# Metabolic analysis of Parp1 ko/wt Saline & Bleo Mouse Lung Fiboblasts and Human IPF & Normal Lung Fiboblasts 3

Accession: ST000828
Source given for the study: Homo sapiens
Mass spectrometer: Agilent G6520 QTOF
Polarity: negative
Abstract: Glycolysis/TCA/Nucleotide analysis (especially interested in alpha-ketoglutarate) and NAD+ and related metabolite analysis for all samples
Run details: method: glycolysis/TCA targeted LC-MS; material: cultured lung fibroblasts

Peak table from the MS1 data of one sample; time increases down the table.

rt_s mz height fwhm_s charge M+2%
1721 121.035 8.0e2 16 - -
1721 225.078 5.7e2 5 - -
1722 299.004 8.7e2 22 - -
1722 183.003 5.6e2 7 - -
1722 249.161 5.2e2 65 - -
1722 357.932 5.0e2 10 - -
1723 136.891 6.7e2 45 - -
1723 280.981 5.4e2 15 - -
1723 294.182 4.7e2 7 - -
1724 174.990 7.8e2 9 - -
1724 271.082 7.4e2 11 - -
1724 255.823 5.9e2 12 - -
1724 257.926 5.9e2 8 - -
1724 999.023 5.9e2 9 - -
1724 351.218 5.8e2 47 - -
1724 267.227 4.6e2 12 - -
1725 269.245 7.8e2 49 - -
1725 380.988 6.3e2 26 - -
1726 130.089 8.7e2 16 - -
1726 209.064 6.8e2 23 - -
1726 174.055 6.4e2 13 - -
1726 311.908 5.1e2 29 - -
1727 116.072 5.7e2 81 - -
1727 174.058 4.6e2 16 - -
1728 325.180 9.0e2 8 - -
1729 336.895 8.2e2 6 - -
1729 292.887 5.6e2 23 - -
1729 444.978 5.1e2 14 - -
1730 940.993 5.9e2 19 - -
1730 331.916 5.8e2 14 - -
1730 487.291 4.7e2 8 - -
1731 176.986 7.3e2 36 - -
1732 271.156 8.0e2 18 - -
1732 314.907 7.6e2 47 - -
1732 186.971 6.1e2 6 - -
1732 723.500 4.8e2 18 - -
1733 150.932 7.0e2 12 - -
1733 199.165 5.6e2 9 - -
1733 339.026 5.1e2 7 - -
1733 259.922 5.0e2 17 - -
1733 223.023 4.7e2 6 - -
1733 268.156 4.4e2 14 - -
1734 250.980 5.7e2 9 - -
1734 116.998 4.5e2 9 - -
1736 156.944 7.0e2 31 - -
1736 255.820 5.4e2 10 - -
1736 151.051 5.2e2 9 - -
1737 305.017 7.4e2 7 - -
1738 171.101 9.1e2 102 - -
1738 112.985 5.9e2 26 - -
1738 270.936 4.5e2 9 - -
1740 174.988 7.7e2 20 - -
1740 177.035 6.5e2 8 - -
1740 882.023 6.3e2 23 - -
1740 345.006 5.3e2 8 - -
1740 211.064 5.1e2 7 - -
1740 725.525 4.9e2 9 - -
1741 989.013 5.0e2 9 - -
1742 155.946 6.7e2 43 - -
1742 223.019 5.7e2 6 - -
1743 271.158 7.3e2 8 - -
1743 250.039 7.0e2 12 - -
1746 209.069 7.1e2 24 - -
1746 380.978 7.0e2 5 - -
1746 345.087 6.7e2 59 - -
1746 724.984 4.8e2 30 - -
1747 325.017 9.4e2 49 - -
1747 209.065 6.3e2 19 - -
1747 276.931 5.8e2 9 - -
1748 336.897 9.3e2 148 - -
1748 177.040 7.6e2 8 - -
1748 195.029 5.9e2 7 - -
1748 388.814 4.6e2 23 - -
1749 199.170 7.9e2 28 - -
1750 116.970 9.0e2 14 - -
1750 225.081 6.7e2 14 - -
1750 999.010 6.1e2 23 - -
1751 271.156 7.2e2 13 - -
1752 209.933 9.7e2 43 - -
1753 255.825 5.7e2 15 - -
1753 897.015 5.0e2 16 - -
1753 757.978 4.3e2 24 - -
1754 174.058 6.5e2 42 - -
1755 299.002 8.2e2 8 - -
1755 263.055 7.2e2 6 - -
1755 364.887 6.2e2 21 - -
1755 192.069 6.0e2 40 - -
1755 351.224 5.2e2 11 - -
1755 1006.981 4.7e2 7 - -
1755 187.097 4.4e2 6 - -
1756 116.973 9.1e2 10 - -
1756 941.001 5.1e2 7 - -
1756 608.101 4.4e2 15 - -
1758 435.083 7.5e2 39 - -
1759 177.041 7.4e2 6 - -
1759 211.931 5.8e2 15 - -
1759 195.029 5.7e2 7 - -
1759 274.054 5.7e2 8 - -
1759 1010.018 4.9e2 29 - -
1759 277.048 4.9e2 19 - -
